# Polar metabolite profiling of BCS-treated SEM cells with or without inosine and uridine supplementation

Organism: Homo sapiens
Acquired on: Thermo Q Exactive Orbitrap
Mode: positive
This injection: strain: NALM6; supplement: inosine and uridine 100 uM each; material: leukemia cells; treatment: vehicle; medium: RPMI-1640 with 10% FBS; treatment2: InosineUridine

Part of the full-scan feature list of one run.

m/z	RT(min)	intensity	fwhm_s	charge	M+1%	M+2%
543.005	2.09	1.0e6	23	-	-	-
531.325	2.09	1.0e6	19	-	-	-
465.285	2.11	3.7e6	24	2	44	-
487.299	2.11	2.5e6	18	2	40	-
379.248	2.11	1.6e6	24	-	-	-
498.979	2.11	1.3e6	21	-	-	-
956.562	2.11	1.0e6	18	-	-	-
423.275	2.11	1.0e6	23	-	-	-
648.379	2.13	1.6e7	22	-	-	-
692.405	2.13	1.5e7	21	1	33	-
606.370	2.13	1.1e7	25	2	63	-
628.883	2.13	8.4e6	25	2	40	-
652.411	2.13	5.8e6	21	-	-	-
584.858	2.13	5.5e6	24	2	38	-
421.259	2.13	5.5e6	24	2	49	-
609.387	2.13	1.8e6	20	-	-	-
346.706	2.13	1.1e6	22	-	-	-
390.732	2.13	1.0e6	18	-	-	-
335.106	2.15	6.6e6	15	1	19	-
377.233	2.15	4.9e6	25	2	39	-
542.337	2.15	2.9e6	24	-	-	-
607.373	2.15	2.7e6	24	-	-	-
176.071	2.15	2.6e6	14	-	-	-
355.220	2.15	2.5e6	24	2	34	-
327.008	2.15	1.6e6	34	-	-	-
329.005	2.15	1.4e6	33	-	-	-
368.719	2.15	1.3e6	22	2	38	-
528.330	2.15	1.2e6	28	-	-	-
468.959	2.15	1.2e6	29	-	-	-
208.170	2.15	1.1e6	17	-	-	-
226.180	2.17	3.4e7	13	1	14	-
244.190	2.17	1.9e7	13	1	15	-
564.359	2.17	7.8e6	18	-	-	-
562.343	2.17	6.8e6	23	2	57	-
160.043	2.17	4.7e6	15	-	-	-
180.175	2.17	1.5e6	13	-	-	-
302.243	2.17	1.3e6	11	-	-	-
584.356	2.19	9.4e6	25	-	-	-
540.330	2.19	4.4e6	24	2	63	-
518.318	2.19	3.1e6	21	2	58	-
496.304	2.19	2.0e6	22	2	51	-
198.185	2.19	1.8e6	29	-	-	-
309.227	2.19	1.6e6	33	-	-	-
163.075	2.21	1.1e6	36	-	-	-
604.354	2.23	1.6e7	21	1	30	-
608.385	2.23	7.0e6	21	-	-	-
476.306	2.23	6.8e6	17	1	23	-
649.383	2.23	5.2e6	21	-	-	-
230.175	2.23	4.3e6	11	1	13	-
565.361	2.23	2.1e6	18	1	23	-
560.327	2.25	1.4e7	17	1	25	-
516.302	2.25	1.0e7	16	1	23	-
212.164	2.25	9.6e6	11	1	13	-
520.333	2.25	7.6e6	21	1	26	-
474.292	2.25	1.0e6	23	2	59	-
472.275	2.28	6.4e6	13	1	23	-
432.280	2.28	5.7e6	13	1	22	-
251.185	2.28	2.1e6	28	-	-	-
343.295	2.28	1.3e6	13	-	-	-
243.099	2.28	1.1e6	9	-	-	-
470.068	2.30	2.0e7	24	1	20	8
241.170	2.30	7.7e6	28	1	26	-
198.149	2.30	5.9e6	8	1	13	-
388.253	2.30	5.2e6	9	1	15	-
428.248	2.30	3.3e6	10	1	20	-
149.060	2.30	2.7e6	33	-	-	-
240.162	2.30	2.2e6	25	-	-	-
216.159	2.30	2.2e6	7	-	-	-
216.196	2.30	1.5e6	22	-	-	-
214.180	2.30	1.1e6	41	-	-	-
201.160	2.30	1.0e6	9	-	-	-
258.170	2.30	1.0e6	15	-	-	-
163.133	2.30	1.0e6	10	-	-	-
260.185	2.30	9.9e5	31	-	-	-
344.227	2.32	3.7e6	9	1	20	-
300.201	2.36	3.1e6	20	1	12	-
193.143	2.36	1.0e6	26	-	-	-
283.175	2.38	2.1e6	21	-	-	-
462.966	2.38	1.8e6	54	1	17	-
239.066	2.40	1.6e7	13	1	12	-
184.133	2.42	1.3e6	17	-	-	-
239.149	2.46	1.1e7	22	1	11	-
149.023	2.46	2.4e6	102	-	-	-
256.175	2.48	2.4e6	24	1	11	-
238.082	2.49	1.4e6	15	-	-	-
192.159	2.49	1.1e6	17	-	-	-
195.123	2.55	1.4e7	13	1	8	2
417.020	2.57	1.4e6	14	-	-	-
114.091	2.59	4.0e6	10	1	7	-
192.069	2.59	1.3e6	16	-	-	-
121.076	2.61	2.5e6	10	-	-	-
167.081	2.63	1.7e7	10	1	10	-
170.117	2.63	4.9e6	15	1	9	-
149.071	2.63	2.3e6	12	-	-	-
188.128	2.63	1.8e6	15	-	-	-
142.123	2.63	1.6e6	16	-	-	-
151.096	2.71	7.7e6	12	1	7	8
168.123	2.71	1.8e6	10	-	-	-
298.096	2.74	9.3e6	15	1	13	4
170.045	2.76	4.1e6	15	1	9	-
188.055	2.78	2.3e6	16	-	-	-
246.170	2.82	1.1e6	21	-	-	-
256.092	2.86	1.1e6	13	-	-	-
155.081	2.90	1.9e6	12	-	-	-
477.950	2.92	4.9e6	29	1	18	-
466.907	2.96	3.0e6	15	1	20	19
878.876	2.96	1.5e6	10	1	36	33
873.920	2.97	1.4e6	18	1	48	32
123.055	2.99	6.3e6	9	1	7	-
450.933	3.01	1.1e7	16	1	18	14
102.055	3.03	1.6e6	11	-	-	-
130.159	3.05	2.6e6	70	-	-	-
232.154	3.07	5.0e6	14	1	10	-
165.048	3.07	1.9e6	15	-	-	-
410.940	3.11	2.3e6	45	1	20	18
445.977	3.13	1.5e8	47	1	18	13
257.076	3.13	2.8e7	41	1	11	1
353.116	3.15	1.8e6	46	-	-	-
445.952	3.17	1.1e6	37	-	-	-
185.092	3.19	2.9e7	16	1	8	1
220.118	3.19	1.8e7	52	1	10	-
170.081	3.32	4.2e6	16	1	10	-
343.113	3.34	2.4e6	33	-	-	-
113.071	3.45	1.7e6	16	1	7	-
130.159	3.47	2.9e6	10	-	-	-
130.159	3.53	2.7e6	8	-	-	-
129.104	3.59	1.3e6	6	-	-	-
127.086	3.61	1.4e6	15	1	11	-
172.060	3.65	1.7e6	18	1	10	-
120.081	3.68	2.5e6	7	-	-	-
180.087	3.70	6.3e6	24	-	-	-
127.086	3.70	1.1e6	8	-	-	-
146.117	3.76	1.3e6	7	1	11	-
114.066	3.78	1.2e6	5	-	-	-
136.062	3.82	1.5e7	16	1	6	-
120.081	3.82	6.2e6	8	-	-	-
143.081	3.82	2.6e6	18	1	7	-
146.117	3.84	1.5e6	11	1	10	-
126.101	3.86	1.2e6	10	-	-	-
129.105	3.89	1.6e7	28	-	-	-
128.101	3.89	1.4e6	22	-	-	-
166.086	3.91	1.5e7	26	1	10	-
120.081	3.91	7.2e6	6	1	9	-
172.106	3.91	2.0e6	26	-	-	-
126.101	3.91	1.2e6	16	-	-	-
176.113	3.93	2.9e7	28	-	-	-
289.055	3.93	6.5e6	24	1	12	-
114.066	3.93	5.0e6	14	1	5	-
117.085	3.93	4.3e6	15	1	4	-
175.110	3.93	2.7e6	16	-	-	-
120.081	4.05	5.1e6	5	-	-	-
136.062	4.11	2.9e6	12	-	-	-
86.096	4.14	2.0e6	6	-	-	-
124.087	4.16	1.5e6	12	-	-	-
137.046	4.22	1.4e6	5	-	-	-
810.979	4.28	9.2e6	90	-	-	-
413.982	4.28	2.4e6	77	1	10	-
812.976	4.28	2.0e6	89	-	-	-
89.997	4.28	1.2e6	56	-	-	-
414.005	4.35	2.3e8	90	1	18	8
139.119	4.35	1.4e7	17	-	-	-
137.046	4.35	3.2e6	11	1	6	-
148.060	4.35	3.1e6	15	1	7	-
204.123	4.35	1.2e6	23	1	11	-
92.110	4.37	2.9e6	13	-	-	-
148.060	4.45	3.6e6	6	-	-	-
173.092	4.45	2.3e6	22	1	10	-
89.997	4.47	1.2e6	8	-	-	-
202.071	4.49	2.1e6	18	1	10	-
192.087	4.57	3.2e6	33	-	-	-
414.034	4.57	1.4e6	90	1	17	-
118.086	4.58	1.8e7	6	-	-	-
89.997	4.58	1.2e6	13	-	-	-
92.110	4.60	3.3e6	14	-	-	-
187.180	4.62	4.9e6	10	1	9	-
139.119	4.64	1.4e7	13	-	-	-
378.968	4.66	2.6e6	90	-	-	-
809.977	4.68	2.6e7	90	-	-	-
811.974	4.68	6.6e6	90	-	-	-
417.003	4.68	3.2e6	89	1	14	-
124.087	4.68	1.4e6	21	-	-	-
413.977	4.70	1.9e6	85	1	14	-
139.119	4.76	1.7e7	12	-	-	-
86.096	4.76	9.3e6	6	1	6	-
129.105	4.78	1.0e6	6	-	-	-
138.048	4.83	1.1e6	5	1	6	-
245.065	4.89	1.8e6	29	1	11	-
129.105	4.89	1.1e6	10	-	-	-
118.086	4.91	3.8e7	26	1	6	-
132.102	4.91	2.9e7	49	1	8	-
139.119	4.91	1.7e7	6	-	-	-
86.096	4.91	9.4e6	15	-	-	-
92.110	4.91	4.1e6	28	-	-	-
156.072	4.93	1.9e7	6	-	-	-
263.076	4.93	3.2e6	32	1	14	-
127.061	4.95	4.1e6	18	1	4	-
124.087	4.97	4.4e6	5	1	5	-
158.068	5.03	1.5e6	21	-	-	-
133.032	5.04	5.9e6	22	1	5	6
199.107	5.04	1.2e6	21	-	-	-
